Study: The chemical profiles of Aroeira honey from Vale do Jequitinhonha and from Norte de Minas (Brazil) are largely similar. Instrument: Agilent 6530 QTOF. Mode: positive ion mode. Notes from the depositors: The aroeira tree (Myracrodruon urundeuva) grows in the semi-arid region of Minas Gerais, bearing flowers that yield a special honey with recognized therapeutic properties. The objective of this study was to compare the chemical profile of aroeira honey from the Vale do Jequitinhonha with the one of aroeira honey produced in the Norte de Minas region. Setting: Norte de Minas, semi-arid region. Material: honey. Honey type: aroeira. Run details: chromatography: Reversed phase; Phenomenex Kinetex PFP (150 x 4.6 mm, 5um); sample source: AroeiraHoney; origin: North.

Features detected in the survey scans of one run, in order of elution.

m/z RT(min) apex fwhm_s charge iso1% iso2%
284.124 10.96 1.2e3 4 - - -
161.096 10.96 1.1e3 3 - - -
126.966 10.96 1.0e3 13 - - -
245.114 10.97 2.3e3 4 - - -
344.133 10.97 2.0e3 3 - - -
409.088 10.97 1.8e3 13 - - -
233.117 10.97 1.7e3 6 - - -
205.087 10.97 1.5e3 4 - - -
167.033 10.97 1.3e3 36 - - -
389.152 10.97 1.2e3 6 - - -
309.127 10.97 1.1e3 2 - - -
325.103 10.97 3.4e3 4 - - -
166.094 10.97 2.1e3 4 - - -
315.156 10.97 1.9e3 18 - - -
376.083 10.97 1.9e3 5 - - -
147.079 10.97 1.7e3 6 - - -
256.106 10.97 1.7e3 5 - - -
293.129 10.97 1.4e3 6 - - -
377.044 10.97 1.4e3 4 - - -
110.070 10.97 1.4e3 13 - - -
283.113 10.97 1.2e3 8 - - -
162.111 10.97 1.2e3 8 - - -
205.082 10.97 1.0e3 4 - - -
203.106 10.98 1.5e3 6 - - -
360.112 10.98 1.3e3 4 - - -
363.116 10.98 1.0e3 8 - - -
427.099 10.99 3.5e3 17 1 31 -
365.100 10.99 2.3e3 6 - - -
234.146 10.99 1.0e3 7 - - -
453.343 10.99 1.0e3 4 - - -
120.952 10.99 1.0e3 10 - - -
187.086 11.00 1.5e3 4 - - -
475.325 11.00 1.5e3 4 - - -
285.121 11.00 1.5e3 4 - - -
239.087 11.00 1.1e3 9 - - -
350.104 11.00 1.1e3 13 - - -
151.074 11.00 9.9e2 5 - - -
280.155 11.00 9.8e2 3 - - -
477.819 11.01 1.2e3 8 - - -
234.149 11.01 1.0e3 4 - - -
127.035 11.01 1.0e3 5 - - -
138.102 11.02 1.1e3 8 - - -
188.069 11.02 1.0e3 11 - - -
321.130 11.02 3.9e3 4 1 23 -
247.130 11.02 3.1e3 5 - - -
281.135 11.02 1.7e3 7 - - -
275.117 11.02 1.3e3 5 - - -
126.947 11.02 9.9e2 8 - - -
697.360 11.03 2.1e3 4 - - -
408.156 11.03 1.5e3 4 - - -
373.183 11.03 1.1e3 10 - - -
147.115 11.03 1.1e3 4 - - -
349.181 11.03 1.1e3 10 - - -
299.110 11.03 1.0e3 3 - - -
333.151 11.04 3.1e3 6 - - -
185.070 11.04 1.4e3 3 - - -
111.089 11.04 1.3e3 23 - - -
268.062 11.05 1.7e3 5 - - -
344.146 11.05 1.5e3 5 - - -
160.076 11.05 1.2e3 11 - - -
376.132 11.05 1.0e3 4 - - -
323.139 11.06 3.3e3 4 1 27 -
360.176 11.06 2.8e3 4 2 32 -
209.108 11.06 2.5e3 4 - - -
227.119 11.06 2.2e3 4 - - -
287.147 11.06 1.6e3 8 - - -
347.198 11.06 1.3e3 7 - - -
179.068 11.06 1.2e3 7 - - -
228.119 11.06 1.0e3 4 - - -
698.364 11.06 9.9e2 5 - - -
471.182 11.06 9.9e2 6 - - -
245.091 11.07 3.9e3 5 - - -
227.115 11.07 2.8e3 6 - - -
265.023 11.07 1.7e3 29 - - -
345.152 11.08 2.5e3 6 - - -
274.173 11.08 1.4e3 6 - - -
307.110 11.08 1.1e3 10 - - -
352.095 11.08 1.1e3 12 - - -
228.063 11.08 1.8e3 5 - - -
149.055 11.08 1.8e3 4 - - -
275.112 11.08 1.5e3 11 - - -
363.110 11.08 1.3e3 14 - - -
151.076 11.08 1.1e3 4 - - -
331.105 11.08 1.0e3 7 - - -
329.165 11.09 1.7e3 4 - - -
150.123 11.09 1.3e3 6 - - -
401.112 11.09 1.0e3 9 - - -
387.095 11.10 2.8e3 4 - - -
348.122 11.10 2.2e3 6 - - -
175.083 11.10 1.0e3 6 - - -
351.132 11.11 2.0e3 5 - - -
159.083 11.11 1.3e3 8 - - -
111.010 11.11 1.2e3 5 - - -
216.122 11.11 1.1e3 14 - - -
116.931 11.11 1.1e3 21 - - -
285.128 11.12 2.4e3 6 - - -
309.128 11.12 1.6e3 8 - - -
327.141 11.12 1.5e3 6 - - -
217.103 11.12 1.2e3 5 - - -
247.085 11.13 2.3e3 8 - - -
